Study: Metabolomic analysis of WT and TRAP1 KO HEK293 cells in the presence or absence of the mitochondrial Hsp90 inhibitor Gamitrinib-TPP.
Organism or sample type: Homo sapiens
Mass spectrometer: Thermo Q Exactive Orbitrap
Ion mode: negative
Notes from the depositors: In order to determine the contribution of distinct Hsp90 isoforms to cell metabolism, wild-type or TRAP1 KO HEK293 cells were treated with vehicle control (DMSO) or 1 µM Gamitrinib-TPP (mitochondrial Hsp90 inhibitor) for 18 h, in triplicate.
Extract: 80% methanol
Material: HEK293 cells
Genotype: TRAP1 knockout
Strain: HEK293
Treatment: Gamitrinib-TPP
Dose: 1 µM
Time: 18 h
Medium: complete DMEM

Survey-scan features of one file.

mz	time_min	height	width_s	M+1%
223.994	11.29	2.7e4	8	-
292.892	11.29	2.6e4	9	-
154.947	11.31	1.1e5	35	-
116.929	11.31	1.0e5	22	-
686.109	11.31	8.8e4	10	-
268.042	11.31	4.9e4	6	-
254.961	11.31	4.4e4	14	-
274.051	11.31	4.0e4	14	-
208.021	11.31	3.4e4	6	-
154.995	11.31	3.2e4	27	-
117.039	11.31	2.4e4	9	-
148.015	11.31	2.3e4	14	-
236.953	11.31	2.3e4	5	-
159.066	11.33	1.9e5	36	-
131.083	11.33	1.3e5	15	-
272.054	11.33	1.2e5	16	-
279.997	11.33	7.8e4	13	-
284.990	11.33	3.9e4	15	-
97.030	11.33	3.2e4	25	-
100.986	11.33	2.6e4	15	-
221.067	11.33	2.5e4	20	-
446.152	11.33	2.3e4	9	-
223.020	11.35	8.9e4	17	-
336.899	11.35	5.2e4	11	-
284.268	11.35	4.3e4	32	-
455.084	11.35	3.8e4	5	-
309.110	11.35	2.8e4	8	-
231.088	11.35	2.6e4	12	-
93.029	11.35	2.6e4	14	-
76.970	11.35	2.5e4	25	-
128.072	11.35	2.5e4	17	-
134.025	11.35	2.3e4	26	-
386.017	11.37	2.1e5	9	-
346.056	11.37	1.8e5	15	-
249.055	11.37	1.4e5	12	-
187.061	11.37	1.1e5	30	-
364.036	11.37	7.7e4	17	-
388.014	11.37	7.3e4	9	-
181.010	11.37	6.0e4	14	-
143.021	11.37	5.3e4	45	-
401.991	11.37	4.4e4	6	-
448.018	11.37	2.8e4	6	-
292.946	11.37	2.4e4	9	-
269.942	11.39	9.3e4	11	-
377.002	11.39	7.7e4	10	-
395.013	11.39	4.8e4	7	-
426.036	11.39	4.6e4	16	-
197.056	11.39	3.9e4	18	-
320.093	11.39	3.2e4	11	-
152.047	11.39	3.0e4	35	-
234.976	11.39	2.7e4	14	-
192.911	11.39	2.7e4	15	-
84.009	11.39	2.6e4	23	-
299.038	11.41	1.9e5	15	17
299.025	11.41	1.1e5	12	-
410.062	11.41	1.1e5	11	-
272.884	11.41	9.0e4	19	-
679.116	11.41	8.4e4	10	-
217.072	11.41	5.7e4	18	-
651.121	11.41	5.1e4	14	-
432.044	11.41	4.6e4	10	-
337.083	11.41	4.2e4	14	-
173.057	11.41	3.7e4	16	-
247.094	11.41	3.7e4	11	-
233.979	11.41	3.5e4	21	-
141.023	11.41	3.5e4	21	-
120.032	11.41	3.3e4	20	-
462.032	11.41	3.3e4	7	-
216.088	11.41	2.7e4	15	-
239.140	11.41	2.6e4	17	-
344.979	11.41	2.6e4	13	-
162.031	11.41	2.6e4	8	-
102.031	11.41	2.5e4	11	-
298.028	11.41	2.3e4	10	-
76.521	11.43	1.9e5	7	-
241.012	11.43	1.1e5	13	-
305.932	11.43	8.3e4	6	-
341.110	11.43	7.1e4	22	-
215.056	11.43	5.2e4	15	-
145.087	11.43	3.7e4	31	-
237.055	11.43	3.5e4	5	-
323.109	11.43	3.3e4	8	-
138.988	11.43	3.1e4	20	-
354.062	11.43	2.7e4	7	-
183.103	11.43	2.5e4	14	-
118.041	11.43	2.4e4	5	-
511.125	11.45	1.8e5	13	-
657.131	11.45	1.7e5	17	-
338.067	11.45	1.7e5	26	-
344.032	11.45	1.6e5	17	-
350.041	11.45	1.2e5	11	-
306.216	11.45	1.0e5	16	-
244.084	11.45	9.1e4	16	-
320.056	11.45	9.0e4	18	-
136.041	11.45	6.5e4	490	-
840.208	11.45	6.5e4	11	-
404.054	11.45	4.5e4	14	-
862.189	11.45	4.0e4	10	-
142.996	11.45	3.5e4	23	-
171.078	11.45	3.0e4	13	-
